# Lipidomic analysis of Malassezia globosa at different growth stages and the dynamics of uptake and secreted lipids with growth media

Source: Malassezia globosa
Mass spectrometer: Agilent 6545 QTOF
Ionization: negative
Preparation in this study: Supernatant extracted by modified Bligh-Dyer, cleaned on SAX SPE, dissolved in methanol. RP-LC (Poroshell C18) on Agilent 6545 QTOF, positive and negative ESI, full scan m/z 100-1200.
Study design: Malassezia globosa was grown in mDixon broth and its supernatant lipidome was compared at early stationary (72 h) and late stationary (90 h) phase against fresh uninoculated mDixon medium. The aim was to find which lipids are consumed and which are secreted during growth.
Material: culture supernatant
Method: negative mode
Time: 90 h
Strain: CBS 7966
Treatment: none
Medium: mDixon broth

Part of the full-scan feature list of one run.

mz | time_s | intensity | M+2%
1789.389 | 1376 | 1.6e3 | -
371.067 | 1377 | 1.5e3 | -
1675.394 | 1377 | 2.2e3 | -
297.048 | 1377 | 1.6e3 | -
1794.383 | 1377 | 1.1e3 | 53
143.901 | 1378 | 2.2e3 | -
297.154 | 1378 | 1.1e3 | -
206.015 | 1378 | 1.0e3 | -
573.309 | 1378 | 1.0e3 | -
247.062 | 1379 | 1.0e3 | -
415.312 | 1381 | 1.7e3 | -
170.833 | 1381 | 1.0e3 | -
783.564 | 1381 | 1.1e3 | -
490.314 | 1381 | 1.0e3 | -
118.996 | 1382 | 9.5e2 | -
161.004 | 1382 | 1.0e3 | -
559.314 | 1383 | 9.9e2 | -
313.079 | 1383 | 2.1e3 | -
516.324 | 1383 | 1.6e3 | -
239.060 | 1383 | 2.5e3 | -
163.004 | 1383 | 1.0e3 | -
501.305 | 1384 | 1.4e3 | -
490.320 | 1384 | 1.2e3 | -
149.009 | 1384 | 1.0e3 | -
165.041 | 1384 | 2.2e3 | -
129.021 | 1386 | 1.2e3 | -
557.370 | 1386 | 1.0e3 | -
136.891 | 1386 | 1.0e3 | -
531.318 | 1388 | 2.1e3 | -
825.629 | 1388 | 1.2e3 | -
982.990 | 1388 | 1.1e3 | -
501.306 | 1388 | 1.3e3 | -
517.319 | 1388 | 2.1e3 | -
756.627 | 1389 | 1.3e3 | -
490.317 | 1389 | 9.5e2 | -
144.052 | 1389 | 1.3e3 | -
203.016 | 1389 | 1.3e3 | -
559.329 | 1389 | 9.8e2 | -
234.026 | 1390 | 9.7e2 | -
509.316 | 1390 | 9.4e2 | -
530.320 | 1390 | 1.5e3 | -
175.874 | 1390 | 9.4e2 | -
118.900 | 1391 | 9.6e2 | -
532.319 | 1392 | 1.2e3 | -
559.328 | 1392 | 9.4e2 | -
490.317 | 1393 | 1.2e3 | -
272.984 | 1394 | 1.0e3 | -
1027.869 | 1394 | 1.0e3 | -
429.303 | 1394 | 1.7e3 | -
129.000 | 1394 | 1.4e3 | -
769.622 | 1395 | 1.4e3 | -
156.014 | 1395 | 1.2e3 | -
414.329 | 1395 | 1.1e3 | -
764.603 | 1395 | 1.3e3 | -
264.056 | 1395 | 1.3e3 | -
200.059 | 1395 | 1.1e3 | -
1603.374 | 1395 | 1.1e3 | -
136.892 | 1395 | 1.0e3 | -
428.272 | 1396 | 2.5e3 | -
275.056 | 1396 | 2.5e3 | -
233.009 | 1396 | 2.4e3 | -
1677.392 | 1396 | 2.1e3 | 71
713.622 | 1396 | 1.9e3 | -
313.218 | 1396 | 1.6e3 | -
204.017 | 1396 | 1.5e3 | -
530.468 | 1396 | 1.2e3 | -
1605.373 | 1396 | 9.8e2 | -
240.061 | 1396 | 9.4e2 | -
261.004 | 1396 | 2.2e3 | -
144.052 | 1396 | 2.1e3 | -
502.364 | 1396 | 1.6e3 | -
201.055 | 1396 | 1.5e3 | -
276.056 | 1396 | 1.0e3 | -
529.321 | 1396 | 9.9e2 | -
202.002 | 1396 | 9.7e2 | -
1681.389 | 1396 | 9.6e2 | -
607.460 | 1396 | 1.9e3 | -
509.317 | 1396 | 1.8e3 | -
1675.391 | 1396 | 1.3e3 | -
318.104 | 1396 | 1.1e3 | -
500.365 | 1397 | 2.1e3 | -
305.048 | 1397 | 1.6e3 | -
260.007 | 1397 | 1.5e3 | -
1176.781 | 1397 | 1.3e3 | -
177.001 | 1397 | 1.2e3 | -
1602.373 | 1397 | 1.2e3 | -
173.061 | 1397 | 1.1e3 | -
510.320 | 1397 | 9.9e2 | -
545.348 | 1397 | 9.7e2 | -
265.052 | 1397 | 2.4e3 | -
232.012 | 1397 | 1.9e3 | -
399.313 | 1397 | 1.7e3 | -
114.005 | 1397 | 1.6e3 | -
304.052 | 1397 | 1.6e3 | -
157.014 | 1397 | 1.5e3 | -
217.053 | 1397 | 1.3e3 | -
412.312 | 1397 | 1.1e3 | -
216.055 | 1397 | 1.1e3 | -
115.002 | 1397 | 2.5e3 | -
659.400 | 1397 | 2.4e3 | -
104.021 | 1397 | 1.9e3 | -
446.320 | 1397 | 1.8e3 | -
201.057 | 1397 | 1.8e3 | -
319.100 | 1397 | 1.5e3 | -
274.060 | 1397 | 1.4e3 | -
224.029 | 1397 | 1.2e3 | -
725.643 | 1397 | 1.0e3 | -
371.262 | 1397 | 9.7e2 | -
557.349 | 1397 | 9.5e2 | -
134.894 | 1398 | 2.1e3 | -
371.067 | 1398 | 1.7e3 | -
444.322 | 1398 | 1.4e3 | -
165.001 | 1398 | 1.4e3 | -
1680.391 | 1398 | 1.1e3 | -
314.080 | 1398 | 1.1e3 | -
149.009 | 1398 | 1.1e3 | -
190.004 | 1398 | 9.4e2 | -
1676.393 | 1398 | 1.7e3 | -
247.061 | 1398 | 1.4e3 | -
277.054 | 1398 | 1.0e3 | -
265.149 | 1398 | 1.1e3 | -
186.007 | 1399 | 2.2e3 | -
418.326 | 1399 | 2.1e3 | -
431.301 | 1399 | 1.4e3 | -
203.000 | 1399 | 1.3e3 | -
460.334 | 1399 | 1.5e3 | -
289.059 | 1399 | 1.2e3 | -
415.308 | 1399 | 2.2e3 | -
487.365 | 1399 | 2.0e3 | -
175.003 | 1399 | 1.8e3 | -
1604.374 | 1399 | 1.3e3 | -
399.294 | 1400 | 1.1e3 | -
503.323 | 1400 | 9.6e2 | -
462.313 | 1400 | 1.1e3 | -
471.333 | 1400 | 9.7e2 | -
461.330 | 1400 | 2.1e3 | -
527.449 | 1400 | 2.0e3 | -
487.360 | 1400 | 1.5e3 | -
416.325 | 1401 | 2.2e3 | -
413.309 | 1401 | 2.1e3 | -
309.174 | 1401 | 9.6e2 | -
430.305 | 1401 | 1.0e3 | -
475.318 | 1401 | 1.0e3 | -
755.625 | 1403 | 2.1e3 | -
248.960 | 1404 | 9.6e2 | -
756.628 | 1405 | 1.6e3 | -
102.005 | 1405 | 1.5e3 | -
1864.406 | 1405 | 2.0e3 | -
721.455 | 1405 | 1.1e3 | -
415.322 | 1406 | 1.6e3 | -
1749.413 | 1406 | 1.9e3 | -
128.998 | 1406 | 1.6e3 | -
1865.406 | 1406 | 2.2e3 | 103
118.900 | 1406 | 1.1e3 | -
1863.404 | 1407 | 1.3e3 | -
149.008 | 1407 | 9.3e2 | -
462.314 | 1408 | 1.0e3 | -
133.010 | 1408 | 1.8e3 | -
163.004 | 1409 | 1.0e3 | -
146.012 | 1409 | 1.0e3 | -
558.331 | 1410 | 1.1e3 | -
157.015 | 1410 | 9.6e2 | -
558.317 | 1411 | 1.1e3 | -
530.321 | 1412 | 1.6e3 | -
487.356 | 1413 | 1.8e3 | -
517.321 | 1414 | 1.4e3 | -
543.317 | 1415 | 1.3e3 | -
572.311 | 1415 | 1.2e3 | -
164.985 | 1415 | 9.6e2 | -
257.937 | 1416 | 1.2e3 | -
416.309 | 1416 | 1.1e3 | -
461.331 | 1416 | 1.1e3 | -
136.892 | 1416 | 9.4e2 | -
573.310 | 1416 | 1.0e3 | -
415.310 | 1417 | 1.9e3 | -
593.132 | 1417 | 1.0e3 | -
157.016 | 1417 | 1.1e3 | -
556.373 | 1418 | 9.4e2 | -
559.322 | 1418 | 1.1e3 | -
532.319 | 1418 | 1.0e3 | -
428.307 | 1419 | 1.0e3 | -
514.325 | 1419 | 2.4e3 | -
116.920 | 1419 | 9.7e2 | -
531.318 | 1420 | 2.1e3 | -
218.928 | 1420 | 1.6e3 | -
265.149 | 1420 | 1.7e3 | -
116.928 | 1421 | 1.7e3 | -
174.007 | 1421 | 1.2e3 | -
284.269 | 1422 | 1.3e3 | -
162.007 | 1422 | 1.1e3 | -
516.324 | 1422 | 1.8e3 | -
559.315 | 1423 | 1.2e3 | -
501.308 | 1423 | 1.2e3 | -
339.327 | 1423 | 1.2e3 | -
326.188 | 1424 | 1.3e3 | -
490.316 | 1425 | 1.4e3 | -
558.316 | 1425 | 1.0e3 | -
232.011 | 1425 | 1.3e3 | -
143.901 | 1425 | 2.0e3 | -
573.309 | 1426 | 9.8e2 | -
203.016 | 1426 | 1.3e3 | -
462.331 | 1426 | 1.1e3 | -
460.336 | 1426 | 1.1e3 | -
312.173 | 1427 | 9.8e2 | -
201.056 | 1427 | 1.6e3 | -
567.381 | 1427 | 1.2e3 | -
530.468 | 1427 | 1.2e3 | -
1678.392 | 1427 | 1.1e3 | -
369.303 | 1427 | 1.0e3 | -
220.053 | 1427 | 9.6e2 | -
305.048 | 1427 | 1.7e3 | -
175.004 | 1427 | 1.6e3 | -
264.056 | 1427 | 1.2e3 | -
190.003 | 1427 | 1.1e3 | -
186.007 | 1428 | 2.1e3 | -
265.052 | 1428 | 1.9e3 | -
104.021 | 1428 | 1.8e3 | -
133.010 | 1428 | 1.6e3 | -
403.269 | 1428 | 1.1e3 | -
173.061 | 1428 | 1.1e3 | -
202.019 | 1428 | 1.0e3 | -
428.271 | 1428 | 2.2e3 | -
313.218 | 1428 | 1.8e3 | -
1679.390 | 1428 | 1.2e3 | -
297.245 | 1428 | 1.1e3 | -
299.203 | 1428 | 1.1e3 | -
202.001 | 1428 | 1.0e3 | -
510.320 | 1428 | 1.0e3 | -
275.056 | 1428 | 2.0e3 | -
1751.411 | 1428 | 2.0e3 | 72
289.058 | 1428 | 1.9e3 | -
224.029 | 1428 | 1.6e3 | -
203.000 | 1428 | 1.4e3 | -
216.054 | 1428 | 1.2e3 | -
371.260 | 1428 | 1.0e3 | -
303.055 | 1428 | 9.7e2 | -
205.053 | 1429 | 2.5e3 | -
304.051 | 1429 | 1.9e3 | -
319.100 | 1429 | 1.8e3 | -
261.005 | 1429 | 1.7e3 | -
314.080 | 1429 | 1.7e3 | -
1749.409 | 1429 | 1.4e3 | -
117.000 | 1429 | 1.1e3 | -
288.112 | 1429 | 1.1e3 | -
144.052 | 1429 | 2.3e3 | -
318.104 | 1429 | 2.0e3 | -
1176.782 | 1429 | 1.7e3 | -
217.052 | 1429 | 1.5e3 | -
247.061 | 1429 | 1.3e3 | -
529.320 | 1429 | 1.1e3 | -
487.362 | 1429 | 2.0e3 | -
315.077 | 1429 | 1.6e3 | -
149.009 | 1429 | 1.5e3 | -
713.623 | 1429 | 1.4e3 | -
431.300 | 1429 | 1.4e3 | -
277.055 | 1429 | 1.3e3 | -
114.005 | 1429 | 1.3e3 | -
204.017 | 1430 | 1.7e3 | -
607.461 | 1430 | 1.3e3 | -
104.001 | 1430 | 1.1e3 | -
276.057 | 1430 | 1.1e3 | -
200.060 | 1430 | 1.5e3 | -
242.177 | 1430 | 1.1e3 | -
1677.396 | 1430 | 1.1e3 | -
112.006 | 1430 | 1.9e3 | -
191.016 | 1430 | 1.6e3 | -
260.007 | 1430 | 1.3e3 | -
556.355 | 1430 | 1.1e3 | -
157.013 | 1431 | 1.3e3 | -
714.625 | 1431 | 1.2e3 | -
1529.352 | 1431 | 9.7e2 | -
500.365 | 1431 | 2.4e3 | -
272.984 | 1431 | 1.5e3 | -
454.292 | 1431 | 1.1e3 | -
373.065 | 1431 | 9.4e2 | -
1954.473 | 1431 | 1.4e3 | -
225.026 | 1431 | 1.2e3 | -
299.046 | 1431 | 1.2e3 | -
399.294 | 1431 | 1.1e3 | -
1915.426 | 1431 | 9.9e2 | -
509.318 | 1432 | 2.1e3 | -
274.060 | 1432 | 1.4e3 | -
1832.422 | 1432 | 1.1e3 | -
502.324 | 1432 | 9.4e2 | -
1937.427 | 1433 | 2.2e3 | -
298.048 | 1433 | 2.2e3 | -
1911.429 | 1433 | 1.5e3 | 101
372.068 | 1433 | 1.5e3 | -
430.305 | 1433 | 1.2e3 | -
1870.434 | 1433 | 1.1e3 | -
1603.373 | 1433 | 1.0e3 | -
414.328 | 1434 | 1.6e3 | -
471.334 | 1434 | 9.4e2 | -
543.318 | 1434 | 1.1e3 | -
1528.353 | 1434 | 1.0e3 | -
557.370 | 1435 | 9.6e2 | -
294.181 | 1437 | 1.1e3 | -
501.307 | 1437 | 1.1e3 | -
157.011 | 1437 | 9.7e2 | -
157.014 | 1439 | 1.1e3 | -
559.319 | 1439 | 1.1e3 | -
490.311 | 1440 | 1.3e3 | -
170.833 | 1440 | 1.0e3 | -
532.319 | 1440 | 1.0e3 | -
234.026 | 1440 | 9.6e2 | -
443.320 | 1441 | 1.1e3 | -
503.307 | 1441 | 1.1e3 | -
143.901 | 1442 | 2.0e3 | -
163.004 | 1442 | 1.2e3 | -
557.369 | 1442 | 1.1e3 | -
573.309 | 1443 | 1.4e3 | -
559.312 | 1444 | 1.1e3 | -
430.305 | 1444 | 9.9e2 | -
471.382 | 1445 | 2.0e3 | -
166.041 | 1445 | 9.6e2 | -
542.320 | 1445 | 9.9e2 | -
490.318 | 1445 | 9.4e2 | -
770.624 | 1446 | 1.1e3 | -
531.318 | 1446 | 1.9e3 | -
1647.982 | 1446 | 1.0e3 | -
755.625 | 1447 | 2.2e3 | -
487.367 | 1447 | 1.7e3 | -
517.321 | 1447 | 1.8e3 | -
490.313 | 1447 | 1.0e3 | -
572.312 | 1447 | 1.0e3 | -
769.622 | 1448 | 1.7e3 | -
768.625 | 1448 | 1.3e3 | -
357.015 | 1449 | 1.1e3 | -
415.322 | 1449 | 2.1e3 | -
136.863 | 1449 | 1.0e3 | -
428.307 | 1449 | 1.0e3 | -
371.263 | 1449 | 9.8e2 | -
299.027 | 1449 | 9.7e2 | -
713.623 | 1450 | 2.0e3 | -
1824.431 | 1450 | 1.7e3 | -
1984.453 | 1450 | 1.1e3 | -
448.317 | 1450 | 1.0e3 | -
236.106 | 1450 | 9.6e2 | -
190.004 | 1450 | 1.5e3 | -
1942.445 | 1450 | 9.7e2 | 93
113.003 | 1450 | 2.3e3 | -
1826.430 | 1451 | 2.1e3 | -
303.055 | 1451 | 1.5e3 | -
177.001 | 1451 | 1.4e3 | -
1177.785 | 1451 | 1.3e3 | -
404.102 | 1451 | 1.2e3 | -
713.578 | 1451 | 1.0e3 | -
217.052 | 1451 | 2.3e3 | -
1677.394 | 1451 | 1.8e3 | -
289.109 | 1451 | 1.3e3 | -
1823.429 | 1451 | 1.2e3 | -
247.061 | 1451 | 1.2e3 | -
543.443 | 1451 | 1.2e3 | -
246.064 | 1451 | 1.1e3 | -
260.008 | 1451 | 1.1e3 | -
277.054 | 1451 | 2.4e3 | -
114.005 | 1451 | 2.1e3 | -
104.021 | 1451 | 2.0e3 | -
201.055 | 1451 | 1.8e3 | -
173.061 | 1451 | 1.7e3 | -
276.058 | 1451 | 1.3e3 | -
304.107 | 1451 | 1.0e3 | -
165.001 | 1452 | 2.5e3 | -
289.059 | 1452 | 2.2e3 | -
487.369 | 1452 | 1.5e3 | -
191.016 | 1452 | 1.5e3 | -
557.350 | 1452 | 1.3e3 | -
1604.375 | 1452 | 1.3e3 | -
405.098 | 1452 | 1.1e3 | -
274.060 | 1452 | 1.5e3 | -
202.002 | 1452 | 1.5e3 | -
317.107 | 1452 | 1.4e3 | -
275.057 | 1452 | 2.1e3 | -
216.054 | 1452 | 1.5e3 | -
1828.428 | 1452 | 1.4e3 | -
305.104 | 1452 | 1.2e3 | -
136.891 | 1452 | 9.7e2 | -
1011.873 | 1452 | 9.6e2 | -
1176.782 | 1453 | 2.4e3 | -
1603.373 | 1453 | 1.6e3 | -
288.113 | 1453 | 1.2e3 | -
755.532 | 1453 | 1.0e3 | -
236.105 | 1453 | 1.0e3 | -
783.564 | 1453 | 9.9e2 | -
187.003 | 1453 | 2.4e3 | -
203.016 | 1453 | 1.5e3 | -
528.452 | 1454 | 1.0e3 | -
418.326 | 1454 | 2.2e3 | -
1825.431 | 1454 | 2.1e3 | -
202.019 | 1454 | 1.1e3 | -
271.988 | 1454 | 1.1e3 | -
232.013 | 1454 | 1.9e3 | -
412.312 | 1454 | 1.5e3 | -
255.234 | 1455 | 9.8e2 | -
369.303 | 1455 | 9.3e2 | -
461.329 | 1455 | 2.4e3 | -
431.299 | 1455 | 1.1e3 | -
558.327 | 1455 | 9.9e2 | -
543.317 | 1455 | 9.3e2 | -
143.901 | 1456 | 2.0e3 | -
